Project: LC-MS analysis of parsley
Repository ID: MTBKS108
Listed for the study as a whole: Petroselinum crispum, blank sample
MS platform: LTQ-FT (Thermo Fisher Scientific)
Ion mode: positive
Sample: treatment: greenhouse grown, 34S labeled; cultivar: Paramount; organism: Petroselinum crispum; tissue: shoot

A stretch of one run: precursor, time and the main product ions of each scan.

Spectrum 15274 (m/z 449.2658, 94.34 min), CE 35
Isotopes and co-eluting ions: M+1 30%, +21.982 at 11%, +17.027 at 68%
215.182 15.7 | 245.277 24.4 | 246.948 21.1 | 259.044 18.1 | 281.086 16.1 | 337.222 100.0 | 364.815 17.1 | 381.156 42.1 | 389.287 17.5 | 391.375 39.4 | 405.191 12.9 | 419.383 12.6 | 430.720 51.0 | 431.451 82.6

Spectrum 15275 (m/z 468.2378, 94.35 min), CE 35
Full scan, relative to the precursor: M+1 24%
209.126 20.0 | 253.275 21.1 | 283.318 15.7 | 336.089 16.7 | 375.389 15.7 | 408.303 31.3 | 410.208 17.6 | 425.349 15.6 | 438.183 22.3 | 439.263 24.2 | 449.499 49.5 | 450.281 100.0 | 451.232 22.9 | 459.352 54.7

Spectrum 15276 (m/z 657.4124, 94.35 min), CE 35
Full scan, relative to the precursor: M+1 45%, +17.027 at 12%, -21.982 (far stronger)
459.347 5.6 | 493.395 5.6 | 507.505 6.2 | 551.387 14.2 | 565.503 21.5 | 599.495 100.0 | 639.534 6.5

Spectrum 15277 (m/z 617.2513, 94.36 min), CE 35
221.026 9.6 | 233.244 5.8 | 275.083 6.8 | 311.297 6.9 | 364.283 7.4 | 377.261 13.4 | 389.216 6.0 | 431.400 27.7 | 499.419 8.1 | 557.488 9.4 | 559.526 23.6 | 581.460 15.1 | 598.783 29.6 | 599.534 100.0

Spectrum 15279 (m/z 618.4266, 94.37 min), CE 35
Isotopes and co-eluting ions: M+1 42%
183.109 13.7 | 232.981 17.9 | 234.105 13.7 | 264.283 11.1 | 285.147 11.5 | 312.199 12.1 | 383.290 12.1 | 384.302 22.0 | 415.292 11.7 | 433.334 11.9 | 473.502 11.0 | 568.682 11.9 | 583.438 91.4 | 601.342 100.0

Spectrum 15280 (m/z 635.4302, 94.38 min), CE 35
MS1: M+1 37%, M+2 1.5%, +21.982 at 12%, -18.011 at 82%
241.248 17.9 | 336.207 15.6 | 394.048 12.5 | 398.867 15.7 | 417.664 13.0 | 453.475 17.8 | 475.706 13.0 | 490.313 12.9 | 494.937 34.3 | 495.581 35.4 | 522.826 11.8 | 590.455 13.0 | 601.352 20.4 | 618.393 100.0

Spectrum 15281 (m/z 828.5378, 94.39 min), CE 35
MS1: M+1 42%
271.143 9.8 | 272.126 8.2 | 273.118 8.5 | 520.491 10.0 | 535.192 6.9 | 659.944 10.1 | 664.690 6.4 | 667.583 18.8 | 697.257 13.8 | 711.358 6.2 | 796.728 25.7 | 797.508 100.0 | 811.406 14.6 | 812.017 5.2

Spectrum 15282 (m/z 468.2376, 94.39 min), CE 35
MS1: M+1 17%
192.850 100.0 | 239.991 39.5 | 250.921 64.7 | 259.053 30.8 | 298.251 65.0 | 335.967 30.5 | 351.382 37.8 | 378.332 32.9 | 385.305 33.5 | 405.049 41.1 | 407.463 57.6 | 408.443 32.9 | 423.169 36.6 | 451.421 43.4

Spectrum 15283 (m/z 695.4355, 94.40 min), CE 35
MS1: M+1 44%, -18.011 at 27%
505.328 78.2 | 527.493 33.7 | 563.310 41.9 | 583.460 36.9 | 593.779 41.3 | 595.227 42.6 | 605.176 97.9 | 607.536 33.1 | 621.501 33.8 | 635.407 64.0 | 659.065 47.5 | 663.802 54.0 | 664.725 53.1 | 677.325 100.0

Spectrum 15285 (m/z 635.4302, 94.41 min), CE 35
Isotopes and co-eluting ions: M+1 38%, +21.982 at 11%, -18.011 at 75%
237.262 16.0 | 350.835 24.9 | 378.265 19.4 | 477.283 16.3 | 478.716 24.0 | 495.251 100.0 | 496.269 18.1 | 528.817 17.9 | 548.462 15.2 | 591.766 18.4 | 600.618 53.7 | 617.519 53.1 | 618.450 37.8 | 619.148 18.9

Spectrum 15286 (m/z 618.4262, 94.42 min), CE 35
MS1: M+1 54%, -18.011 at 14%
187.192 12.4 | 221.199 13.9 | 270.128 12.1 | 289.184 18.3 | 337.312 11.8 | 364.403 15.1 | 383.337 13.0 | 415.276 18.3 | 432.083 14.0 | 491.432 14.9 | 568.459 18.4 | 583.428 61.8 | 586.691 14.2 | 601.536 100.0

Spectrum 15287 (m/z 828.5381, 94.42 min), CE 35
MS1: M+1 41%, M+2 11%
273.159 7.6 | 277.172 7.2 | 494.835 8.0 | 503.764 8.5 | 520.503 9.3 | 521.543 11.6 | 549.270 18.3 | 565.450 7.8 | 667.445 18.0 | 697.615 5.8 | 783.225 9.9 | 791.524 6.8 | 796.606 19.2 | 797.468 100.0

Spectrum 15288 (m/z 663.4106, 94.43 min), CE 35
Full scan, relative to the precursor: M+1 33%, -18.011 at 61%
333.363 44.9 | 433.383 13.5 | 449.386 9.8 | 501.566 36.3 | 519.379 10.3 | 551.299 20.0 | 571.560 11.6 | 585.574 11.8 | 605.466 11.4 | 607.280 48.0 | 616.585 10.9 | 619.214 11.1 | 627.418 20.5 | 645.384 100.0

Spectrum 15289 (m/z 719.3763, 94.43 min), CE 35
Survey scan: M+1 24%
371.254 34.1 | 469.391 63.3 | 475.510 50.4 | 491.289 36.9 | 507.328 59.0 | 539.232 67.3 | 575.461 39.4 | 589.310 34.5 | 603.670 50.6 | 613.329 49.0 | 675.494 38.8 | 686.059 38.1 | 700.601 88.6 | 701.637 100.0

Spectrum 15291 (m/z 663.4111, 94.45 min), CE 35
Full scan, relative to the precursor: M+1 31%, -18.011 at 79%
332.841 12.1 | 341.197 13.6 | 359.364 12.6 | 361.333 12.1 | 433.353 12.8 | 491.494 11.1 | 501.561 27.8 | 503.340 18.2 | 519.419 14.9 | 551.421 14.7 | 601.435 19.1 | 607.339 35.4 | 627.461 23.8 | 645.334 100.0

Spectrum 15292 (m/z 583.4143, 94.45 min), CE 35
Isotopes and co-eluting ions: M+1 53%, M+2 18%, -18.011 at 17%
209.073 8.6 | 221.079 8.2 | 335.307 5.8 | 345.291 4.5 | 347.429 5.9 | 357.434 6.0 | 361.327 10.3 | 423.856 5.6 | 491.324 5.6 | 509.455 13.7 | 522.795 5.3 | 547.343 9.0 | 565.292 100.0 | 566.057 4.5

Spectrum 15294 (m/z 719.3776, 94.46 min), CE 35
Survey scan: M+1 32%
261.151 16.8 | 377.339 18.1 | 432.093 18.9 | 475.375 32.9 | 491.373 17.2 | 507.163 45.7 | 575.352 26.1 | 583.709 20.9 | 615.219 20.1 | 659.416 20.8 | 661.629 16.7 | 675.228 14.8 | 700.692 23.7 | 701.572 100.0

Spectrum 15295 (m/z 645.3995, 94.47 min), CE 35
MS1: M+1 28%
269.136 16.5 | 273.252 10.8 | 323.339 11.6 | 341.252 25.5 | 353.435 10.6 | 359.187 12.0 | 377.177 10.8 | 395.254 16.2 | 415.290 17.7 | 433.307 30.7 | 541.424 10.0 | 591.391 15.7 | 609.455 59.2 | 627.403 100.0

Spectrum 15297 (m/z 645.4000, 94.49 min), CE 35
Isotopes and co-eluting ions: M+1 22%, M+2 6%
269.254 22.8 | 270.929 10.2 | 323.382 20.5 | 325.364 12.5 | 341.202 32.4 | 359.149 12.2 | 395.253 18.2 | 415.305 20.7 | 431.100 9.2 | 433.249 44.3 | 567.320 10.7 | 569.235 11.4 | 609.370 35.7 | 627.353 100.0

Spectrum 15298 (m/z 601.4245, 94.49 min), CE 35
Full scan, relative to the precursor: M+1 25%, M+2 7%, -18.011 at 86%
187.889 6.3 | 255.002 14.8 | 257.240 6.4 | 323.145 10.0 | 367.314 7.1 | 379.332 11.2 | 393.395 4.6 | 411.270 100.0 | 412.321 11.7 | 529.342 5.8 | 530.443 6.8 | 558.268 11.2 | 565.325 13.6 | 583.474 43.7

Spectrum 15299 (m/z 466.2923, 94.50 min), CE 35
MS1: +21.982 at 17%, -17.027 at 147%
212.930 20.9 | 216.134 13.4 | 219.116 26.1 | 262.310 25.2 | 267.304 14.1 | 283.167 18.7 | 293.246 19.4 | 333.389 13.4 | 362.778 14.1 | 404.085 39.3 | 408.229 85.4 | 437.662 16.4 | 448.358 100.0 | 452.429 25.5

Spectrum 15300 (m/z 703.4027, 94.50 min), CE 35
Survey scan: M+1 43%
453.329 24.2 | 491.329 100.0

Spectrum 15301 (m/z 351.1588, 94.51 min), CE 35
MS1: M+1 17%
177.053 43.7 | 190.990 100.0 | 192.976 22.4 | 229.125 38.6 | 323.228 15.3 | 333.213 17.4

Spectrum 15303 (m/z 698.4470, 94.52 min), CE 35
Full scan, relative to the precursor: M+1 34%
307.301 4.2 | 483.306 5.5 | 501.355 100.0 | 645.439 43.7 | 662.969 7.7 | 663.585 6.4

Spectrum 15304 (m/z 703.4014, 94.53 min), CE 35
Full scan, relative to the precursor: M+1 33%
453.310 24.3 | 491.318 100.0

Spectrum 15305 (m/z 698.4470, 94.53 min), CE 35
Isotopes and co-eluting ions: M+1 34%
242.989 12.5 | 309.183 11.2 | 445.328 9.6 | 502.614 21.7 | 503.410 100.0 | 520.915 19.5 | 593.656 8.6 | 637.926 7.9 | 647.456 73.1 | 663.602 7.6 | 664.357 15.3 | 665.188 27.9 | 682.039 10.6 | 683.048 12.7

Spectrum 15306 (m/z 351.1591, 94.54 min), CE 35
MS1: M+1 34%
176.939 46.7 | 190.954 100.0 | 193.110 19.6 | 229.089 41.2 | 323.192 16.1 | 333.140 18.4

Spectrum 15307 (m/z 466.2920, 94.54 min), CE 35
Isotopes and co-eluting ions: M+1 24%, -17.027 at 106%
154.052 50.5 | 177.051 29.3 | 239.058 27.9 | 269.162 43.4 | 282.100 49.4 | 308.071 42.2 | 339.078 29.4 | 372.314 43.8 | 406.230 100.0 | 408.417 47.7 | 420.465 76.0 | 422.129 47.6 | 423.416 89.4 | 449.503 35.1

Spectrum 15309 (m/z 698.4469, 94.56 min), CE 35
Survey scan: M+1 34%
483.432 7.6 | 501.404 100.0 | 645.384 47.9 | 663.396 10.7

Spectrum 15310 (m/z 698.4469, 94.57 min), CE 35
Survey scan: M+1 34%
308.139 17.2 | 396.129 9.0 | 485.457 11.1 | 501.197 36.9 | 502.514 41.7 | 503.450 100.0 | 530.784 8.0 | 599.353 8.7 | 646.939 17.0 | 647.557 80.2 | 665.011 35.9 | 665.794 14.2 | 682.323 14.9 | 683.319 17.6
